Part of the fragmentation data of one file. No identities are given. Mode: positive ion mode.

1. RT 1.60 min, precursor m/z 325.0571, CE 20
strong (>30%): 301.0461
medium (5-30%): 283.0355 319.0567
weak (<5%): 265.0247 279.0756 315.0618 320.0169

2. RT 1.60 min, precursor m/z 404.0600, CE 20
strong (>30%): 344.0278 362.0384
medium (5-30%): 301.0221 302.0062 319.0331 320.0168
weak (<5%): 230.0117 257.0594 404.0563

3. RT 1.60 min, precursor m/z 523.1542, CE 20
strong (>30%): 182.0813
medium (5-30%): 136.0757 165.0548 330.9983 375.9955
weak (<5%): 342.0390 343.0451 361.0569 394.0063 479.0716

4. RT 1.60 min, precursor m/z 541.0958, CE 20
strong (>30%): 360.0239 378.0345
medium (5-30%): 316.0335 342.0135 367.0661 401.0511
weak (<5%): 182.0813 196.0826 298.0232 324.0031 343.0459 359.0179 394.0441 421.0128

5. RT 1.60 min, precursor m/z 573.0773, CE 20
strong (>30%): 397.0448 399.0599
medium (5-30%): 178.2283 309.0666 311.0447 335.0455 339.0400 353.0550 357.0511 379.0333 381.0508 389.0044 397.0742 415.0551 417.0708 573.0773
weak (<5%): 291.0548 363.0408

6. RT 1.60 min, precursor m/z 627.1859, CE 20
strong (>30%): 182.0814
medium (5-30%): 165.0548
weak (<5%): 62.9791 96.1101 121.1131 146.9704 178.2284 226.0565 240.9701 305.9748 309.6992 461.1165 464.4844 557.0042 605.6771

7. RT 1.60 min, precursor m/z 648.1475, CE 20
strong (>30%): 327.0804 344.0592
medium (5-30%): 360.0242 378.0359
weak (<5%): 95.8611 106.9036 144.0260 162.8853 178.2267 182.0814 260.0493 326.0663 345.0792 458.1444 473.8356 630.1231

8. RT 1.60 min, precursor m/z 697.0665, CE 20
strong (>30%): 375.9964 394.0067
medium (5-30%): 242.0109 357.9859
weak (<5%): 178.2269 203.1021 227.9958 246.0053 260.0215 271.9858 286.0013 289.9963 313.9964 332.0050 388.0325 406.0432 505.0397 523.0508

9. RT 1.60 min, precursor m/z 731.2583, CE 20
strong (>30%): 731.2593
medium (5-30%): 61.0466 168.0655 186.8373 204.0866 327.3128 350.1123 366.1414 371.0440 378.3450 426.8250 445.7754 494.8453 585.1989 585.7173 609.4094
weak (<5%): 304.8169 478.4424

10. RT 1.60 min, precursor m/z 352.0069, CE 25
strong (>30%): 160.9885 187.9518 229.9736 247.9843
medium (5-30%): 75.0264 91.0577 93.0370 134.9840 135.9681 160.0045 177.9900 196.0005 203.9944 204.9783 205.9623 291.9748 309.9482 329.3242

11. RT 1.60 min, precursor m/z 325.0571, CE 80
strong (>30%): 56.9649
medium (5-30%): 74.9755 83.9759 97.9916 116.0020 116.9661 134.0125 209.9822 227.9928 241.0246 246.0034
weak (<5%): 101.9865 102.9462 128.0018 128.9862 155.0130 184.9870 259.0349

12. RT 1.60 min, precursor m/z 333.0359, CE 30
strong (>30%): 116.9975 135.0081 153.0187 205.0024 229.0137 247.0244 248.9923 273.0037 291.0144
medium (5-30%): 98.9870 161.0125 179.0233 186.9919 203.0344 204.0184 219.0293 223.0130 230.9816

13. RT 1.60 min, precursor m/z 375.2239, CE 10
strong (>30%): 375.2236
medium (5-30%): 357.2131
weak (<5%): 201.9554 219.9661 226.1181 244.1289 268.9572 312.9469 326.9945 356.9789 357.9067

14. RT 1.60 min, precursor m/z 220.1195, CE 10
strong (>30%): 220.1195

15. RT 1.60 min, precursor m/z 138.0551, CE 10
strong (>30%): 138.0550

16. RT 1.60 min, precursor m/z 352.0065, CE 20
strong (>30%): 247.9841
medium (5-30%): 160.0044 160.9885 177.9898 187.9515 196.0005 203.9943 205.9621 229.9734 265.9948 291.9744 309.9850 329.3243
weak (<5%): 114.0664 134.9840 204.9784 248.0042 273.9635

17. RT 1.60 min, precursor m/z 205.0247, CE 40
strong (>30%): 84.9600 116.9975
medium (5-30%): 56.9650 98.9869 102.9706 119.9732 120.9811 135.0080
weak (<5%): 61.0399 92.9622 135.9681 144.9924 153.9787 163.0029

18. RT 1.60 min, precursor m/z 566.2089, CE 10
strong (>30%): 182.0815
weak (<5%): 165.0548 566.2129

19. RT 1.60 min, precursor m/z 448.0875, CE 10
strong (>30%): 448.0869
medium (5-30%): 246.1444 256.0603 274.0708 430.0766
weak (<5%): 204.0862 255.1337 331.9277 344.0764 357.9065 375.9169 386.0866 401.8962 412.0659 431.0797

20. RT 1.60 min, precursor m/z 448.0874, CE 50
strong (>30%): 187.0751
medium (5-30%): 169.0645 205.0857 212.0704 213.0544 230.0810
weak (<5%): 84.0440 126.0546 188.0788 203.9165 226.0747 231.0652

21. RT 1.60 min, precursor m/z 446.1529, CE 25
strong (>30%): 152.0571 314.1102
medium (5-30%): 186.9917 194.0677 230.9816 248.9924 273.0032 283.0357 296.0995 299.0082 301.0464 386.9879
weak (<5%): 229.0137 270.0976 278.0888 312.0483 348.0489 417.0499

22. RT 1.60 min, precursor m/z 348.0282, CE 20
strong (>30%): 206.0239 207.0079 225.0185 226.0500 287.9963 306.0070
medium (5-30%): 172.0371 208.0395 224.0344
weak (<5%): 98.9875 196.9540 199.9881 214.9649 226.9959 245.9750 263.9851 273.0543 287.0355

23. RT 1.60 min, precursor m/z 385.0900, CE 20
strong (>30%): 283.0357 301.0462 325.0575 343.0682
medium (5-30%): 207.0633 209.0687 209.0922 265.0250 301.0233 302.0065 344.0278 362.0384
weak (<5%): 319.0333 320.0170 341.0072 367.0632

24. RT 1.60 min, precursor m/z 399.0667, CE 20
strong (>30%): 283.0348 301.0455 311.0439
medium (5-30%): 199.0734 223.0371 241.0380 250.0936 251.0226 265.0247 265.0388 283.0119 293.0331 299.1616 329.0547 339.0387 354.0924 355.0560 357.0490

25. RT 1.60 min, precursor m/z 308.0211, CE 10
strong (>30%): 212.0071
medium (5-30%): 175.0229 221.0125
weak (<5%): 147.0278 189.0043 308.0212

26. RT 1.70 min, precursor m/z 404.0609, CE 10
strong (>30%): 299.9860 317.9961 344.0286 362.0385
medium (5-30%): 168.0656 178.0621 227.0784 230.1827 262.0378 267.0435 280.0864 308.0917 344.0985 368.0996 386.0458 404.0614
weak (<5%): 69.0463 305.3173

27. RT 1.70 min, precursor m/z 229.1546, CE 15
strong (>30%): 229.1547
weak (<5%): 142.0864

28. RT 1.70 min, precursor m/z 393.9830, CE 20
strong (>30%): 219.9654
medium (5-30%): 201.9547 303.9869
weak (<5%): 114.0645 206.0225 213.9912 220.9682 232.0017 241.9863 259.9971 263.9556 285.9765 321.9977 329.9664 331.9818 347.9769 349.9925 393.9827

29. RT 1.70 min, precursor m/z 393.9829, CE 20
strong (>30%): 201.9556 219.9662
medium (5-30%): 199.0046 200.0005 202.0005 213.9921 227.0001 303.9875 314.0171 332.9904
weak (<5%): 114.0658 191.9714 206.0231 218.0808 220.9706 263.9560 270.9896 329.9669

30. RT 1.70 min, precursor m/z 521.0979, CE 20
strong (>30%): 521.0986
medium (5-30%): 260.0755 441.0585
weak (<5%): 204.0639 206.1023 238.0936 260.0219 260.0589 299.0618 301.0579 320.0348 325.0482 327.0387 358.9880 368.1051 397.1112 434.0672 476.0782

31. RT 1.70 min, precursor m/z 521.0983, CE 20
strong (>30%): 521.0981
weak (<5%): 97.0202 120.1219 164.8465 171.9493 206.1027 282.2260 320.0348 321.8992 336.3568 340.2631 345.0493 368.1059 394.8513 412.8808 434.0674 441.0562 517.7268

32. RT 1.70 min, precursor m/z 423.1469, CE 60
strong (>30%): 277.0891
medium (5-30%): 187.0026
weak (<5%): 56.9648 84.0807 115.0365 115.9789 156.0103 172.9894 185.0420

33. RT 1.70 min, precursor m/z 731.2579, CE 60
strong (>30%): 277.0891
medium (5-30%): 178.2265 423.1472 439.1418
weak (<5%): 79.0692 138.0548 203.0516

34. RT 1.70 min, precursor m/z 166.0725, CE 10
strong (>30%): 166.0726

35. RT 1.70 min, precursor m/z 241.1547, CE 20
strong (>30%): 241.1549
weak (<5%): 84.0446 130.0501

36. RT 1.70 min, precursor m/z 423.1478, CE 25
strong (>30%): 423.1475
medium (5-30%): 277.0896

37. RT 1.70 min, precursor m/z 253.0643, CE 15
strong (>30%): 61.0399
weak (<5%): 114.0655

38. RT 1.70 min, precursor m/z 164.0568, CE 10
strong (>30%): 164.0569
weak (<5%): 119.9730 137.9836

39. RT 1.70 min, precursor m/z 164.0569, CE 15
strong (>30%): 164.0570
weak (<5%): 119.9731 135.9682 137.9837

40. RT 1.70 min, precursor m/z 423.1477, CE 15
strong (>30%): 423.1475
weak (<5%): 277.0896

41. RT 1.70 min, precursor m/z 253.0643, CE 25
strong (>30%): 61.0399

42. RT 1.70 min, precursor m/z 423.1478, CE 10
strong (>30%): 423.1476

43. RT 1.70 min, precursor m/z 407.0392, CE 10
strong (>30%): 215.0144

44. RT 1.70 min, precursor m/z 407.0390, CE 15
strong (>30%): 215.0144

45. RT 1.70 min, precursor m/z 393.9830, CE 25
strong (>30%): 201.9552 219.9658
medium (5-30%): 145.9652 191.9709 213.9916
weak (<5%): 101.9753 114.0652 147.9807 165.9914 173.9601 199.0043 199.9997 202.0002 206.0228 218.0805 220.9686 226.9994 303.9874

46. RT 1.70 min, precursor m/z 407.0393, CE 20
strong (>30%): 215.0144

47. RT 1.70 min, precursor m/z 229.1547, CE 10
strong (>30%): 229.1547

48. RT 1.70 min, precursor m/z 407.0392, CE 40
strong (>30%): 215.0145

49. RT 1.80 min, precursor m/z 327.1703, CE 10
strong (>30%): 327.1702
weak (<5%): 133.0849 151.0355 303.9188 321.9296

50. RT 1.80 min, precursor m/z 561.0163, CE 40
strong (>30%): 299.9853 317.9959
medium (5-30%): 136.0760 165.0549 182.0814 271.9904 272.9744
weak (<5%): 216.0328 238.0390 274.9901 281.9748 290.9850

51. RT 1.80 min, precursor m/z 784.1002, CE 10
strong (>30%): 523.0690
medium (5-30%): 182.0814 443.1121 624.1859
weak (<5%): 262.0394 363.1551

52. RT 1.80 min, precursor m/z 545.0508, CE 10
strong (>30%): 284.0205 465.0947
medium (5-30%): 204.0636 385.1377
weak (<5%): 52.0828 78.9251 135.1113 170.0613 172.8099 178.2281 203.1723 209.1509 226.8824 227.1929 341.2049 383.1942 449.7097 481.8092

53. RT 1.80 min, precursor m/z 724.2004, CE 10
strong (>30%): 463.1687
medium (5-30%): 342.1486
weak (<5%): 182.0807 211.1444

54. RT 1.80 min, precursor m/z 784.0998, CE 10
strong (>30%): 523.0694
medium (5-30%): 182.0812 443.1133 624.1870
weak (<5%): 75.0624 96.9585 117.1590 193.0099 333.3630 343.0647 359.9278 462.8723 479.8111 493.7652 626.8062 646.8591 656.9249 754.5939

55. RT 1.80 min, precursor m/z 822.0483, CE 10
strong (>30%): 561.0167
medium (5-30%): 182.0811 481.0649
weak (<5%): 63.9156 66.0363 69.0289 141.0445 178.2263 248.0437 300.1988 380.4477 387.6670 561.4321

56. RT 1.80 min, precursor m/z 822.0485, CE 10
strong (>30%): 561.0168
medium (5-30%): 182.0815 481.0663

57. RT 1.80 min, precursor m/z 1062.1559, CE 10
strong (>30%): 523.0685 704.1413
medium (5-30%): 182.0812 784.0985
weak (<5%): 84.9019 280.8895 342.1478 479.1099 545.4733 624.1879 658.3262 674.7137 722.2862 748.2607 774.0637 826.1320 849.1657 996.2557

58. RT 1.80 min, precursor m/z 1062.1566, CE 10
strong (>30%): 523.0682 704.1422
medium (5-30%): 182.0807 624.1848 784.0960
weak (<5%): 86.9467 90.0401 92.0777 114.0665 172.1827 274.0618 484.9149 503.6689 576.9046 743.0770 843.5152 989.6451 1015.6589

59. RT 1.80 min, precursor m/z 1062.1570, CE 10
strong (>30%): 523.0692 704.1424
medium (5-30%): 182.0812 624.1876 784.1010 952.5278
weak (<5%): 152.9525 328.3790 329.0181 353.0697 636.0769 656.8538 662.4520 766.3489 840.0199 880.8146 885.7492 1024.1470

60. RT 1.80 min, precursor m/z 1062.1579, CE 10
strong (>30%): 523.0694 704.1435
medium (5-30%): 114.0662 178.2275 182.0814 442.1102 624.1876 685.8137 784.1004 808.6132 831.8765
weak (<5%): 269.7753 435.7035 459.8747 472.8620 532.3488 718.0297 996.6514

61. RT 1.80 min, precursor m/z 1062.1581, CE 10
strong (>30%): 523.0696 704.1436
medium (5-30%): 182.0815 238.0942 624.1861 784.0997
weak (<5%): 183.0835 196.2432 413.3372 500.4030 503.4858 545.8771 681.3904 714.8250 819.0042 825.8513 961.9413 981.6880

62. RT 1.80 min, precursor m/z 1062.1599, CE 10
strong (>30%): 523.0699 704.1432
medium (5-30%): 182.0815 624.1889 784.1025
weak (<5%): 72.9975 93.0222 104.8964 114.0662 173.2152 530.4209 558.2063 578.5497 732.3845

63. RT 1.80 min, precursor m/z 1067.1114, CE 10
strong (>30%): 545.0504
medium (5-30%): 182.0811 465.0925
weak (<5%): 150.0218 189.1431 285.8631 383.4702 477.7836 525.5892 715.5917 726.1238 818.8236 866.9711

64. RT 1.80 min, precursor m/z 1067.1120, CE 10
strong (>30%): 545.0506
medium (5-30%): 465.0937
weak (<5%): 726.1257

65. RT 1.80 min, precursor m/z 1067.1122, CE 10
strong (>30%): 545.0508
medium (5-30%): 465.0946
weak (<5%): 726.1246

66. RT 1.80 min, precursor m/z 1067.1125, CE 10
strong (>30%): 545.0507
medium (5-30%): 465.0937
weak (<5%): 59.9691 67.0820 74.9826 124.9287 163.8813 393.7940 447.7675 447.8671 449.4651 565.1702 570.9510 785.7906 849.5911 853.7325 913.7003 1040.0155

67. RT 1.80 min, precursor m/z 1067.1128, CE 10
strong (>30%): 545.0506
medium (5-30%): 465.0935
weak (<5%): 95.8970 132.8984 155.0300 182.0812 244.9506 301.7499 330.7310 568.6155 698.0807 726.1257 781.5967 788.8828

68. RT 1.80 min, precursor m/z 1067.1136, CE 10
strong (>30%): 545.0514
medium (5-30%): 465.0939
weak (<5%): 726.1220

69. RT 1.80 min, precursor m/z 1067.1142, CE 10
strong (>30%): 545.0517
medium (5-30%): 465.0945
weak (<5%): 131.0162 182.0809 194.0767 284.0218 291.2327 302.0438 320.0032 327.9839 398.3183 469.0932 510.3873 873.5489 921.1859 985.3202 1004.7194 1042.1000

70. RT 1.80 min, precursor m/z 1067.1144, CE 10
strong (>30%): 545.0510
medium (5-30%): 102.9853 129.8403 324.0180 331.8411 335.3979 415.1494 451.0536 465.0955 504.4702 641.3352 738.5829 743.4138 765.1984 798.9792 816.6849 898.2256 941.9828

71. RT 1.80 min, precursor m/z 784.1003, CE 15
strong (>30%): 182.0814 443.1122 523.0691
medium (5-30%): 262.0383 363.1554

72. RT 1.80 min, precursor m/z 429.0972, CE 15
strong (>30%): 429.0969
medium (5-30%): 253.0646
weak (<5%): 114.0665 182.0815 248.0770

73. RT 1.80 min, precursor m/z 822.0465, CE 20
strong (>30%): 481.0592 561.0160
medium (5-30%): 182.0814 299.9944
weak (<5%): 262.0382 284.0200 317.9958 515.0102

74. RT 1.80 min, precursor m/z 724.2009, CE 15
strong (>30%): 342.1489 463.1690
medium (5-30%): 211.1445
weak (<5%): 182.0809

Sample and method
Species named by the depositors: Homo sapiens
Data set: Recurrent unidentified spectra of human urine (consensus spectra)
